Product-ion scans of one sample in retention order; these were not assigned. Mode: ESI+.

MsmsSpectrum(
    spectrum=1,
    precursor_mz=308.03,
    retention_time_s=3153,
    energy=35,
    peaks=[(175.01,11),(202.02,33),(208.13,9),(209.16,12),(244.08,100),(245.09,26),(265.90,62),(266.93,6),(280.02,98),(281.03,12)]
)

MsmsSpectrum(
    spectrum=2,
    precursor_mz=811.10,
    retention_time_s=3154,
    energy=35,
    peaks=[(308.30,4),(665.96,12),(680.09,42),(680.98,6),(722.43,6),(736.60,100),(737.57,21),(788.03,12),(788.97,5),(793.20,5)]
)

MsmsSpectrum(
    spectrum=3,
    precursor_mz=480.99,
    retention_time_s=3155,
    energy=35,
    peaks=[(439.18,18),(440.01,100),(441.08,15),(457.49,16)]
)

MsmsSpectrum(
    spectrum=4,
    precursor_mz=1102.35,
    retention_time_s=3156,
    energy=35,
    peaks=[(485.31,10),(486.26,9),(647.32,21),(665.31,100),(666.27,32),(892.36,11),(1043.42,33),(1044.43,17),(1083.55,19),(1084.54,12)]
)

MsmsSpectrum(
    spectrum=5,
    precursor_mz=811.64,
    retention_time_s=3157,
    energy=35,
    peaks=[(438.02,7),(666.62,5),(680.03,37),(680.92,16),(722.40,8),(727.48,5),(736.55,100),(737.55,19),(788.06,19),(801.75,15)]
)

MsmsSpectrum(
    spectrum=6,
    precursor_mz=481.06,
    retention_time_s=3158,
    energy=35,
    peaks=[(438.15,31),(439.39,20),(440.11,100),(440.97,11),(455.63,4),(456.85,5),(457.61,12)]
)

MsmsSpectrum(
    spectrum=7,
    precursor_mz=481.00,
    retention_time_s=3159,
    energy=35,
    peaks=[(437.98,27),(438.95,12),(439.95,100),(440.93,16),(455.67,4),(456.75,4),(457.58,14)]
)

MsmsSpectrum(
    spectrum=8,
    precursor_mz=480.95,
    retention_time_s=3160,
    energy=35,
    peaks=[(438.02,11),(439.17,18),(440.01,100),(440.95,18),(456.74,4),(457.58,16)]
)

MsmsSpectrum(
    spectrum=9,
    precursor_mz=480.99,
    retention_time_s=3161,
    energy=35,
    peaks=[(439.06,12),(440.01,100),(440.97,16),(456.84,4),(457.64,11)]
)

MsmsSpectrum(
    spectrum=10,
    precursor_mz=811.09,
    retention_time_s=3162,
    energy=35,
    peaks=[(666.24,18),(679.95,39),(680.60,44),(722.49,12),(723.21,10),(736.48,100),(737.15,84),(787.88,14),(788.60,14),(793.17,10)]
)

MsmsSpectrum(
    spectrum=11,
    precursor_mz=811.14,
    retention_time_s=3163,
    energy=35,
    peaks=[(666.18,14),(679.78,41),(680.51,50),(722.62,23),(723.39,14),(736.34,100),(737.22,92),(787.73,10),(788.34,13),(801.82,13)]
)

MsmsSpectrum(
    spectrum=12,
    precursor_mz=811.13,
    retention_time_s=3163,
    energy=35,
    peaks=[(438.08,9),(665.99,12),(679.89,25),(680.56,24),(722.68,10),(736.61,100),(737.58,16),(787.80,10),(788.49,12),(801.70,7)]
)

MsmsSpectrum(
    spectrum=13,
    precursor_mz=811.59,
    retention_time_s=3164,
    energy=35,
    peaks=[(438.09,6),(665.89,7),(680.08,45),(681.02,9),(722.64,12),(736.59,100),(737.53,18),(788.13,18),(789.15,5),(801.75,13)]
)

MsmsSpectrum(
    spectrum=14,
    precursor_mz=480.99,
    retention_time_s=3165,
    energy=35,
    peaks=[(438.28,83),(439.41,20),(440.12,100),(441.01,8),(455.64,8),(457.34,18)]
)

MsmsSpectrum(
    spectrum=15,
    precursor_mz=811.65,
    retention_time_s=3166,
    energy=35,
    peaks=[(438.11,5),(666.09,10),(680.16,42),(722.67,11),(736.55,100),(737.55,27),(788.04,15),(792.96,7),(793.77,3),(801.80,18)]
)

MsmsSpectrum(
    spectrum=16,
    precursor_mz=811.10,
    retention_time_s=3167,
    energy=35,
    peaks=[(438.05,8),(665.80,8),(666.56,8),(680.06,45),(681.03,11),(722.60,13),(727.87,7),(736.60,100),(737.41,15),(788.07,20)]
)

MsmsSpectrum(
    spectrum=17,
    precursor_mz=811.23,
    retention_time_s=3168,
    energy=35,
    peaks=[(438.01,7),(665.78,6),(666.42,6),(680.11,41),(681.05,12),(722.63,10),(736.58,100),(737.53,21),(788.08,15),(793.48,8)]
)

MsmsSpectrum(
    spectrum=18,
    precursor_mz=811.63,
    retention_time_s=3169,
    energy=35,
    peaks=[(666.30,9),(680.25,41),(681.32,7),(722.84,10),(728.18,5),(736.22,9),(736.85,100),(787.95,8),(788.61,9),(793.63,6)]
)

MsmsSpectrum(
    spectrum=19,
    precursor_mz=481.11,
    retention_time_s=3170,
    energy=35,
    peaks=[(438.12,36),(439.38,23),(440.11,100),(440.97,12),(455.66,5),(456.69,4),(457.55,15)]
)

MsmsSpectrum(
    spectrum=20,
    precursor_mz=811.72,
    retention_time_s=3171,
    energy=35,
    peaks=[(437.93,9),(666.15,17),(680.00,52),(680.91,19),(722.72,14),(736.28,100),(737.02,94),(738.08,12),(788.13,22),(801.96,23)]
)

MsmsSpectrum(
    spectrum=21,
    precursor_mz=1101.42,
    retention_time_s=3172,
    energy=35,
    peaks=[(485.32,12),(486.35,8),(607.20,9),(647.23,20),(665.28,100),(666.35,25),(892.40,12),(1043.40,39),(1083.49,21),(1084.56,8)]
)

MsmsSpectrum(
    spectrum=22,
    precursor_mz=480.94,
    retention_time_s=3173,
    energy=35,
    peaks=[(438.07,52),(439.37,24),(440.04,100),(440.99,16),(455.54,8),(457.39,19)]
)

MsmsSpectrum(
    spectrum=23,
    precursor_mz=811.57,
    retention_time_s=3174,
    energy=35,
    peaks=[(666.48,11),(680.07,74),(680.88,16),(722.41,11),(723.04,12),(736.36,100),(737.02,91),(738.09,11),(788.11,28),(801.75,23)]
)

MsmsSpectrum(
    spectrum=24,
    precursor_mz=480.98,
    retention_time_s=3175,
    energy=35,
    peaks=[(439.12,14),(439.99,100),(441.08,19),(457.43,16),(458.46,4)]
)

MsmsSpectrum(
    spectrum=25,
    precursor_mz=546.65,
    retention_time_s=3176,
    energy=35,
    peaks=[(308.02,55),(310.07,33),(404.39,42),(472.14,33),(483.87,39),(497.71,82),(498.49,100),(524.59,43),(533.09,69),(533.81,49)]
)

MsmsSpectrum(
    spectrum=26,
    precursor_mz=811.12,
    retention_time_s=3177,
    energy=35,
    peaks=[(438.02,12),(665.77,12),(666.55,11),(680.09,69),(681.02,15),(722.60,21),(736.36,100),(737.04,94),(788.12,33),(801.68,12)]
)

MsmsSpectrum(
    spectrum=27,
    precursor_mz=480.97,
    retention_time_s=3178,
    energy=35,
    peaks=[(437.97,16),(438.93,13),(439.94,100),(440.94,16),(456.65,4),(457.55,16)]
)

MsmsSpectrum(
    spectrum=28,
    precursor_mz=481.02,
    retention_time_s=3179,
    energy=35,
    peaks=[(438.98,14),(439.95,100),(440.94,15),(456.82,6),(457.56,13)]
)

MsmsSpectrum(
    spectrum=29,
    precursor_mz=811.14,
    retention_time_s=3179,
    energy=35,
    peaks=[(438.07,7),(666.14,8),(680.02,36),(681.10,6),(722.60,11),(736.58,100),(737.51,23),(787.84,11),(788.53,14),(793.12,6)]
)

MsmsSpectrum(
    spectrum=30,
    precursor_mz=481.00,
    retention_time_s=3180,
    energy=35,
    peaks=[(439.02,15),(440.00,100),(440.97,17),(456.66,5),(457.58,17)]
)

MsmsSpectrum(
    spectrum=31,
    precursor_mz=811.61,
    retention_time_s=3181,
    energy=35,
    peaks=[(437.94,13),(666.04,12),(679.89,36),(680.57,33),(722.66,19),(736.31,85),(736.98,100),(788.12,24),(793.13,9),(801.72,17)]
)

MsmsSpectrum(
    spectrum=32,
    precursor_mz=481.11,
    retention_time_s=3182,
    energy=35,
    peaks=[(438.14,31),(439.36,21),(440.12,100),(440.97,13),(455.61,5),(456.81,4),(457.60,14)]
)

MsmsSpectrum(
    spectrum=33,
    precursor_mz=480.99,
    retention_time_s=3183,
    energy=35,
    peaks=[(438.98,12),(439.97,100),(440.93,16),(456.79,4),(457.56,15)]
)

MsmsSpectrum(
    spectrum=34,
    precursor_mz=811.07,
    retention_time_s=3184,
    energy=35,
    peaks=[(665.81,10),(666.59,12),(680.13,75),(681.08,17),(722.67,20),(736.42,100),(737.04,98),(738.19,9),(788.07,26),(793.66,10)]
)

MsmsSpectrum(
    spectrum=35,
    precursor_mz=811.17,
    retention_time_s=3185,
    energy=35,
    peaks=[(438.09,11),(666.49,14),(680.06,71),(681.07,19),(722.58,22),(736.30,100),(737.07,94),(787.84,12),(788.65,26),(801.79,12)]
)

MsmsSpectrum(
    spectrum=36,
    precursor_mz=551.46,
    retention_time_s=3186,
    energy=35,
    peaks=[(210.16,8),(211.10,7),(324.17,100),(325.19,11),(437.36,3),(437.99,8),(438.87,7),(494.95,20),(495.87,4),(542.33,7)]
)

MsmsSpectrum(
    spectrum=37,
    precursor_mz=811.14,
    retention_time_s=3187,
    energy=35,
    peaks=[(438.07,6),(666.01,7),(680.13,37),(681.16,12),(722.55,13),(736.64,100),(737.64,18),(788.16,14),(788.95,4),(801.80,11)]
)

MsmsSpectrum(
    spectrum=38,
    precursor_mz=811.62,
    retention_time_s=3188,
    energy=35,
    peaks=[(437.97,8),(665.86,7),(680.14,45),(681.05,8),(723.05,9),(736.62,100),(737.55,19),(788.06,18),(793.19,6),(802.01,12)]
)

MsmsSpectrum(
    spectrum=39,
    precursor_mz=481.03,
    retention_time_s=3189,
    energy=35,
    peaks=[(439.23,21),(439.96,100),(440.94,20),(456.87,4),(457.57,17)]
)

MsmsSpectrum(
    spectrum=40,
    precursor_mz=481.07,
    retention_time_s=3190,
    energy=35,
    peaks=[(439.21,21),(440.00,100),(440.96,18),(456.84,6),(457.59,16)]
)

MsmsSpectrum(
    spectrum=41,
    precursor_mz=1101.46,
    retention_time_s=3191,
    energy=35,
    peaks=[(485.36,14),(486.34,10),(607.34,9),(647.32,23),(665.30,100),(666.27,12),(892.39,13),(1043.40,35),(1083.54,23),(1084.53,9)]
)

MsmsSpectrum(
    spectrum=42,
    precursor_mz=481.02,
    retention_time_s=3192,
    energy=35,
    peaks=[(439.19,21),(440.01,100),(441.09,19),(456.63,6),(457.57,15)]
)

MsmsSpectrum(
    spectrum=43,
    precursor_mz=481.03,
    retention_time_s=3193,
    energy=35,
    peaks=[(438.97,11),(439.93,100),(441.03,18),(456.72,4),(457.53,15)]
)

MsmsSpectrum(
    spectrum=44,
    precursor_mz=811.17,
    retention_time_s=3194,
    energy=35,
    peaks=[(437.99,10),(665.85,14),(680.07,65),(681.07,20),(722.64,18),(736.40,100),(737.01,94),(738.07,10),(788.13,31),(793.29,13)]
)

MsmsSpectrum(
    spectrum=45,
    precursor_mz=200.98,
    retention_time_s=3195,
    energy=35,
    peaks=[(111.06,23),(128.99,100),(130.07,8),(147.03,7),(157.02,36),(157.94,6),(173.97,8),(175.01,9),(183.10,69),(184.15,9)]
)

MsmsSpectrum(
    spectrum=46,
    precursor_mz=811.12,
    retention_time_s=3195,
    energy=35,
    peaks=[(438.00,7),(666.15,14),(679.79,27),(680.53,33),(722.61,15),(736.60,100),(737.51,24),(787.84,11),(788.47,13),(793.53,8)]
)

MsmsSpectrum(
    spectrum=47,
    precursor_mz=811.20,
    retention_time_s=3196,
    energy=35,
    peaks=[(437.98,8),(666.14,10),(680.11,42),(722.63,8),(736.59,100),(737.55,22),(787.96,12),(788.66,7),(793.21,6),(801.67,6)]
)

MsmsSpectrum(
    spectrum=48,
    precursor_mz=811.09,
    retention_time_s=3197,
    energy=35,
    peaks=[(666.18,10),(680.19,41),(681.19,7),(722.68,10),(727.83,4),(736.73,100),(787.87,8),(788.68,9),(793.22,6),(801.73,3)]
)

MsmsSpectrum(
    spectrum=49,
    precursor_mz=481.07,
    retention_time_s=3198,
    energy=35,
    peaks=[(439.23,23),(439.99,100),(441.07,17),(456.66,4),(457.55,15)]
)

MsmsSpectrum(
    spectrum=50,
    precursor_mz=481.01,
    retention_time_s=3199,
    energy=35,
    peaks=[(439.05,13),(440.02,100),(440.95,18),(456.75,6),(457.62,13)]
)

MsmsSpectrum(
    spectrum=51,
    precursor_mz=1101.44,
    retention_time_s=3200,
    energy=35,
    peaks=[(485.31,13),(486.25,12),(607.31,9),(647.25,20),(665.29,100),(666.25,29),(892.42,11),(1043.36,32),(1083.55,25),(1084.63,10)]
)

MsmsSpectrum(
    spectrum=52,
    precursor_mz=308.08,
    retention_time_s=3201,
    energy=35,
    peaks=[(175.01,11),(201.99,33),(208.05,8),(209.06,12),(244.10,95),(245.10,26),(265.97,65),(266.98,8),(279.99,100),(281.11,13)]
)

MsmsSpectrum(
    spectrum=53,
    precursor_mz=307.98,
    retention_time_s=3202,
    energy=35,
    peaks=[(175.06,10),(201.94,26),(208.09,6),(209.18,10),(244.05,90),(245.20,21),(265.94,63),(267.00,12),(279.98,100),(281.00,9)]
)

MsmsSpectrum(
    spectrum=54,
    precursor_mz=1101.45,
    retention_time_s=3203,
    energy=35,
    peaks=[(485.28,14),(486.27,10),(607.41,10),(647.29,18),(665.31,100),(666.28,23),(892.35,14),(1043.43,35),(1083.59,17),(1084.47,11)]
)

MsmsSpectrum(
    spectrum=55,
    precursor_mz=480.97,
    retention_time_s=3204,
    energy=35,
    peaks=[(437.98,11),(438.98,12),(439.99,100),(441.06,17),(456.75,5),(457.58,14)]
)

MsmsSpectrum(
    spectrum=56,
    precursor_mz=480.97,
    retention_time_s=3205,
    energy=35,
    peaks=[(438.00,36),(439.25,20),(440.00,100),(441.00,16),(455.64,5),(456.94,7),(457.62,13)]
)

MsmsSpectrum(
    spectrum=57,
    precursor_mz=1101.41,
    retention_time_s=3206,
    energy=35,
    peaks=[(485.29,12),(486.20,8),(607.30,8),(647.25,17),(665.30,100),(666.36,21),(892.37,11),(1043.37,43),(1083.53,21),(1084.63,9)]
)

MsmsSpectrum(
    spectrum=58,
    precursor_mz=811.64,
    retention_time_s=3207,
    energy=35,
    peaks=[(438.01,9),(680.01,38),(681.10,13),(722.68,14),(736.57,100),(737.48,30),(787.94,21),(788.95,7),(793.03,6),(801.97,18)]
)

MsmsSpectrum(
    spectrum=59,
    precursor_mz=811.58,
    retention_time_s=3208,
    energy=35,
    peaks=[(438.06,6),(666.54,8),(680.07,43),(681.13,9),(723.06,9),(736.60,100),(737.49,19),(788.08,19),(793.15,6),(802.06,12)]
)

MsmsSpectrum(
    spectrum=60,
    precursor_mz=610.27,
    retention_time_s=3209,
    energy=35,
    peaks=[(195.06,15),(365.21,11),(368.23,11),(397.21,100),(398.22,24),(436.19,13),(448.17,96),(449.22,22),(577.26,23),(578.33,9)]
)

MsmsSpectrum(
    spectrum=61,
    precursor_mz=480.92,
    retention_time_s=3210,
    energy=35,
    peaks=[(438.15,75),(439.35,19),(440.11,100),(440.98,8),(455.60,9),(456.80,4),(457.58,13)]
)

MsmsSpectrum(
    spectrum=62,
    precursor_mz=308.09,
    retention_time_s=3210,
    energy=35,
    peaks=[(201.98,34),(208.11,10),(209.12,13),(244.01,89),(245.04,26),(246.12,14),(265.91,69),(280.04,100),(281.09,12),(282.04,20)]
)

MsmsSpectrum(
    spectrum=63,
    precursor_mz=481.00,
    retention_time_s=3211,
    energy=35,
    peaks=[(438.01,3),(438.94,12),(439.99,100),(441.00,17),(456.52,3),(457.52,17)]
)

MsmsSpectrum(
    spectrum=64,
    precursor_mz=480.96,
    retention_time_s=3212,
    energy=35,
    peaks=[(438.09,52),(439.06,11),(440.02,100),(441.00,14),(455.57,7),(457.35,18)]
)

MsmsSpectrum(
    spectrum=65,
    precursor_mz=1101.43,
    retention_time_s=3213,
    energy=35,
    peaks=[(485.31,13),(486.23,9),(607.30,10),(647.28,21),(665.30,100),(666.34,9),(892.37,14),(1043.37,35),(1083.54,24),(1084.53,8)]
)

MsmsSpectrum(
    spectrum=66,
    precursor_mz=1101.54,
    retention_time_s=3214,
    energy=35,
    peaks=[(485.32,13),(486.30,8),(607.33,9),(647.30,21),(665.24,100),(666.30,15),(892.31,12),(1043.38,35),(1083.53,22),(1084.71,8)]
)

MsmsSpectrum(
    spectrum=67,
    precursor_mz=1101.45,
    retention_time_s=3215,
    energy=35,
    peaks=[(485.34,12),(486.27,8),(607.26,10),(647.28,21),(665.25,100),(666.23,19),(892.35,15),(1043.35,35),(1083.57,23),(1084.60,8)]
)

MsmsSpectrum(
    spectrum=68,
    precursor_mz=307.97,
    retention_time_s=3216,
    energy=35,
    peaks=[(174.99,10),(202.01,31),(208.06,6),(209.16,10),(244.04,88),(245.13,29),(265.89,61),(266.91,12),(279.97,100),(281.16,9)]
)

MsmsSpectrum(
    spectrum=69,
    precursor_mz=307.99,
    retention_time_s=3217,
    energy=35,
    peaks=[(175.00,12),(202.01,36),(208.06,7),(209.07,13),(244.07,98),(245.10,25),(265.96,66),(266.96,9),(280.00,100),(281.07,12)]
)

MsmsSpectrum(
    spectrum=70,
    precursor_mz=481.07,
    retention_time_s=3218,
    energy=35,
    peaks=[(438.99,12),(439.97,100),(440.99,17),(456.51,4),(457.49,14)]
)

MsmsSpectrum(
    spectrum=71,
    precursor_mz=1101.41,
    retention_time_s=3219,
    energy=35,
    peaks=[(485.29,16),(486.13,13),(607.23,11),(647.27,17),(665.23,100),(666.32,32),(1043.36,32),(1044.36,17),(1083.63,20),(1084.60,9)]
)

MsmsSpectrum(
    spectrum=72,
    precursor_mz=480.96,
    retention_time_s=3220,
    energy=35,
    peaks=[(437.96,8),(438.95,12),(439.94,100),(441.00,18),(456.81,6),(457.65,11)]
)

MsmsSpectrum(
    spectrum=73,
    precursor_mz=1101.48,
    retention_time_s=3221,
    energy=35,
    peaks=[(485.30,13),(486.27,10),(607.32,9),(647.31,22),(665.31,100),(666.35,14),(892.30,15),(1043.34,37),(1083.53,21),(1084.67,7)]
)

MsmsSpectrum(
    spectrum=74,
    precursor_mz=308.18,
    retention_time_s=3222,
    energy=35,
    peaks=[(175.03,10),(201.97,33),(208.05,8),(209.07,13),(244.07,100),(245.08,23),(265.92,68),(266.93,11),(279.99,98),(281.03,12)]
)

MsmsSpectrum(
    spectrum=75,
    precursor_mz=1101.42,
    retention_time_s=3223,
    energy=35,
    peaks=[(485.29,12),(486.30,10),(607.30,12),(647.30,19),(665.25,100),(666.26,23),(892.34,13),(1043.39,38),(1083.57,23),(1084.68,10)]
)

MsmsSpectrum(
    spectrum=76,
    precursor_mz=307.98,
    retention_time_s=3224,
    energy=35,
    peaks=[(174.92,11),(201.99,34),(208.10,8),(209.06,12),(244.02,100),(245.04,24),(265.89,65),(266.93,9),(280.02,97),(281.06,12)]
)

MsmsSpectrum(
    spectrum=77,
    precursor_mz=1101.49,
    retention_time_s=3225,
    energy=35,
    peaks=[(485.34,12),(486.29,8),(607.34,10),(647.31,22),(665.30,100),(666.28,12),(892.33,13),(1043.37,34),(1083.52,23),(1084.64,9)]
)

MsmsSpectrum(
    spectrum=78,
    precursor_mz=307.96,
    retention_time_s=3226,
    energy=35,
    peaks=[(175.01,13),(201.96,33),(208.07,6),(209.08,9),(244.05,100),(245.04,26),(265.89,68),(266.83,12),(279.99,98),(281.14,11)]
)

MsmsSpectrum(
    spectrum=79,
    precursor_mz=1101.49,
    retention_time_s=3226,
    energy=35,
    peaks=[(485.35,13),(486.25,9),(607.36,11),(647.32,23),(665.30,100),(666.35,22),(892.37,13),(1043.38,35),(1083.54,24),(1084.55,10)]
)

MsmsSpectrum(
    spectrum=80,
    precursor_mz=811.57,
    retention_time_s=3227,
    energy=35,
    peaks=[(665.94,9),(679.81,23),(680.42,20),(681.09,9),(722.65,13),(736.59,100),(737.51,20),(788.14,21),(793.22,7),(801.83,14)]
)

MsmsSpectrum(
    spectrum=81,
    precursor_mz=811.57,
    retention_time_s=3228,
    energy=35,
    peaks=[(438.06,7),(666.13,10),(680.13,42),(681.08,9),(722.62,9),(736.62,100),(737.53,21),(788.12,17),(793.19,6),(802.02,8)]
)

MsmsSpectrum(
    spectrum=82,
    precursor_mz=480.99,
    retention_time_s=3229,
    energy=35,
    peaks=[(438.12,51),(439.05,10),(440.07,100),(440.96,11),(455.57,8),(457.39,15)]
)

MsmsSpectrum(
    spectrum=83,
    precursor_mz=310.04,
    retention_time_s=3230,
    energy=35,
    peaks=[(201.98,17),(203.96,23),(244.09,33),(245.11,25),(246.08,84),(247.10,20),(267.28,13),(267.99,70),(280.98,13),(281.99,100)]
)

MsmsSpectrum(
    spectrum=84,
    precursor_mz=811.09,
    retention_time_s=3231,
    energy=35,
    peaks=[(665.93,6),(666.66,8),(680.11,40),(681.10,8),(722.37,5),(723.10,7),(736.69,100),(738.01,6),(788.11,16),(793.15,6)]
)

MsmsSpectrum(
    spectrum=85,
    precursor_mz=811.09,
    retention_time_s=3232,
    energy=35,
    peaks=[(666.15,12),(680.07,41),(680.90,8),(722.64,9),(736.58,100),(737.50,19),(787.84,8),(788.56,13),(793.58,6),(801.75,6)]
)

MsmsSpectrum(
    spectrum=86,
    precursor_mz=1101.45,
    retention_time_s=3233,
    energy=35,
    peaks=[(485.32,13),(486.26,13),(607.10,12),(647.27,18),(665.27,100),(666.21,25),(892.31,13),(1043.36,33),(1044.36,9),(1083.53,17)]
)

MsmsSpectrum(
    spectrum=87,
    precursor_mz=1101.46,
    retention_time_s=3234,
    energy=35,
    peaks=[(485.29,13),(486.27,9),(607.29,9),(647.28,20),(665.27,100),(666.23,11),(892.32,15),(1043.34,36),(1083.52,22),(1084.55,9)]
)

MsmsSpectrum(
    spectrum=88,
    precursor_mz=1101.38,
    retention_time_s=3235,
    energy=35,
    peaks=[(485.30,11),(486.23,11),(607.33,8),(647.36,22),(665.30,100),(666.36,12),(892.33,13),(1043.41,40),(1083.58,20),(1084.69,9)]
)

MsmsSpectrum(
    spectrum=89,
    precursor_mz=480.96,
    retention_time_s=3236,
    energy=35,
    peaks=[(438.03,35),(439.19,18),(440.02,100),(441.04,18),(455.55,6),(456.57,3),(457.46,17)]
)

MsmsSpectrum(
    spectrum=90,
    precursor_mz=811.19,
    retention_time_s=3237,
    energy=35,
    peaks=[(665.71,5),(680.08,43),(681.09,10),(722.59,14),(727.94,9),(736.58,100),(737.49,18),(788.02,15),(793.00,5),(802.04,9)]
)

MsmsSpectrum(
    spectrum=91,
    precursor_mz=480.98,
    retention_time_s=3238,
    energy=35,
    peaks=[(438.09,52),(439.40,25),(440.09,100),(441.01,9),(455.66,7),(457.51,15)]
)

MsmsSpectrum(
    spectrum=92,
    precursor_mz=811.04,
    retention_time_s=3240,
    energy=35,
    peaks=[(665.81,13),(666.47,6),(680.06,52),(681.02,10),(722.56,6),(736.57,100),(737.38,22),(787.94,22),(793.19,7),(794.04,7)]
)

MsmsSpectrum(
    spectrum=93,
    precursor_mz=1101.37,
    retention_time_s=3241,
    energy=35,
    peaks=[(485.26,11),(607.24,8),(647.26,21),(665.25,100),(666.26,26),(892.33,12),(1043.28,34),(1044.38,10),(1083.47,27),(1084.41,14)]
)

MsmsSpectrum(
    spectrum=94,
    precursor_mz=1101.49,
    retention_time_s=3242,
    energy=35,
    peaks=[(485.29,13),(486.26,9),(607.30,10),(647.32,20),(665.27,100),(666.22,16),(892.33,13),(1043.33,32),(1083.53,24),(1084.55,8)]
)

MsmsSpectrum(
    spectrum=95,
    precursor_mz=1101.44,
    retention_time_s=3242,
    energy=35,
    peaks=[(485.34,11),(486.23,10),(607.27,12),(647.30,24),(665.29,100),(666.38,28),(892.29,16),(1043.36,39),(1083.55,26),(1084.65,13)]
)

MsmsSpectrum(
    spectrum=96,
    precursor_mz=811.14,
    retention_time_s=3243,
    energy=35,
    peaks=[(666.31,9),(680.05,21),(680.75,23),(722.58,5),(723.25,6),(728.25,4),(736.79,100),(788.23,13),(793.66,5)]
)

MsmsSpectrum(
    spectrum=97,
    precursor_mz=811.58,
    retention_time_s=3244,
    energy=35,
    peaks=[(437.98,12),(665.90,22),(679.84,41),(680.59,40),(722.56,21),(736.25,97),(736.96,100),(787.80,18),(788.70,15),(801.82,25)]
)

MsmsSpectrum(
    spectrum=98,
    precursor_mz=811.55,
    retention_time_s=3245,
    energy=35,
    peaks=[(438.13,7),(666.00,11),(679.79,20),(680.58,29),(722.55,10),(736.59,100),(737.55,19),(788.07,15),(789.00,6),(801.75,12)]
)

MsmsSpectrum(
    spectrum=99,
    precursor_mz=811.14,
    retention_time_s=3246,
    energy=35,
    peaks=[(438.02,13),(680.03,57),(681.08,15),(722.61,20),(736.35,100),(737.08,94),(788.05,22),(788.95,11),(793.26,15),(801.83,10)]
)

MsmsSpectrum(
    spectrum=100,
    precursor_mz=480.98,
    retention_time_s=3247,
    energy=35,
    peaks=[(438.04,10),(439.04,14),(440.00,100),(441.00,16),(456.74,4),(457.58,15)]
)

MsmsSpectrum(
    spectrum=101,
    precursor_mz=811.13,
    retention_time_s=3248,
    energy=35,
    peaks=[(438.11,14),(666.37,15),(680.05,71),(680.86,12),(722.68,16),(736.35,100),(737.02,96),(737.99,12),(788.10,32),(793.19,11)]
)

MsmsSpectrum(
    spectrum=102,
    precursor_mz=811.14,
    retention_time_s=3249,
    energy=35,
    peaks=[(438.09,15),(679.76,42),(680.52,38),(722.63,18),(736.38,100),(737.00,92),(738.01,15),(787.84,28),(788.61,18),(793.20,15)]
)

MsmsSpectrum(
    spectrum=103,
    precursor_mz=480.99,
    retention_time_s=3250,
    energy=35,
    peaks=[(438.00,9),(439.20,18),(440.01,100),(441.07,18),(456.82,7),(457.61,16)]
)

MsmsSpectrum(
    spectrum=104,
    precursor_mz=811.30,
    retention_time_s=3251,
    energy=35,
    peaks=[(438.08,6),(666.08,9),(680.08,36),(681.00,10),(722.54,8),(736.56,100),(737.55,19),(788.03,21),(793.13,8),(801.70,10)]
)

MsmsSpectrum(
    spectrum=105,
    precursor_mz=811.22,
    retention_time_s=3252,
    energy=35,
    peaks=[(438.07,6),(666.07,10),(680.11,45),(681.06,9),(722.69,12),(736.61,100),(737.51,19),(787.84,9),(788.50,7),(793.18,5)]
)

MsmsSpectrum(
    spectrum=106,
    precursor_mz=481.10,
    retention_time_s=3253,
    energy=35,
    peaks=[(439.36,25),(440.04,100),(440.99,20),(456.58,4),(457.49,18)]
)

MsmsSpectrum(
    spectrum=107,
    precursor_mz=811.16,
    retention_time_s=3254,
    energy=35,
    peaks=[(438.11,9),(665.79,12),(680.03,71),(681.04,16),(722.70,20),(736.36,100),(737.03,99),(788.09,34),(793.59,10),(801.77,15)]
)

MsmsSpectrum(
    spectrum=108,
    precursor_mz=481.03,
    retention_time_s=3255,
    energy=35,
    peaks=[(438.98,12),(439.96,100),(440.95,16),(456.77,5),(457.56,15)]
)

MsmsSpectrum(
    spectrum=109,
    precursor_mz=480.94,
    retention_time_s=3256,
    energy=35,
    peaks=[(438.00,5),(439.19,23),(440.00,100),(441.04,16),(456.80,3),(457.60,14)]
)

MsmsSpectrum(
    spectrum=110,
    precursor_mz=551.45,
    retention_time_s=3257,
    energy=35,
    peaks=[(185.21,5),(210.20,14),(324.26,100),(325.35,16),(389.93,5),(438.16,14),(438.85,7),(494.75,20),(495.44,11),(542.46,7)]
)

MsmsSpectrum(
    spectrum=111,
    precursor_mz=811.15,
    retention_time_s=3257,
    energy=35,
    peaks=[(438.01,8),(665.95,8),(679.81,28),(680.52,24),(722.64,14),(736.62,100),(737.52,25),(787.92,12),(788.75,7),(793.39,9)]
)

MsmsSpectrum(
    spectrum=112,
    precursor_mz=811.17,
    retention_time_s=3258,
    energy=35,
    peaks=[(438.05,6),(666.10,10),(679.97,41),(681.05,8),(722.89,9),(736.56,100),(737.55,19),(787.85,14),(788.49,7),(793.13,7)]
)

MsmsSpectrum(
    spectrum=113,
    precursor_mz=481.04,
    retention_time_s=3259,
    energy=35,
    peaks=[(438.05,6),(439.15,16),(440.00,100),(440.97,15),(456.75,6),(457.63,14)]
)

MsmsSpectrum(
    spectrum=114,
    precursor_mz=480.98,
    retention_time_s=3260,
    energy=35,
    peaks=[(437.96,3),(438.98,11),(439.95,100),(441.04,16),(457.48,17)]
)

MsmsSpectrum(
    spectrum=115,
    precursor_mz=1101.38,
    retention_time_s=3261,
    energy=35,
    peaks=[(485.31,13),(486.23,9),(607.29,8),(647.30,23),(665.29,100),(666.27,9),(891.47,7),(892.41,13),(1043.39,37),(1083.55,27)]
)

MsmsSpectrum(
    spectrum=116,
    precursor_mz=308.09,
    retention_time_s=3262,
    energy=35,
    peaks=[(175.06,10),(201.97,34),(208.03,12),(208.99,12),(244.06,100),(245.16,28),(265.94,66),(266.94,13),(279.98,96),(280.98,9)]
)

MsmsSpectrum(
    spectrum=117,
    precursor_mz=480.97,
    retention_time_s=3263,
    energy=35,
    peaks=[(437.95,6),(439.07,16),(439.98,100),(441.08,15),(456.64,3),(457.51,19)]
)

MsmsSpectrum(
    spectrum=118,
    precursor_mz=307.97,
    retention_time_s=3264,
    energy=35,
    peaks=[(175.07,11),(202.04,34),(208.08,8),(209.13,11),(244.08,100),(245.09,27),(265.93,66),(266.92,9),(280.00,100),(281.00,12)]
)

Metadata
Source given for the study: Lotus japonicus
Mass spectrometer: LTQ-FT (Thermo Fisher Scientific)
Sample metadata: ecotype: B-129; organism: Lotus japonicus; tissue: stem
Study: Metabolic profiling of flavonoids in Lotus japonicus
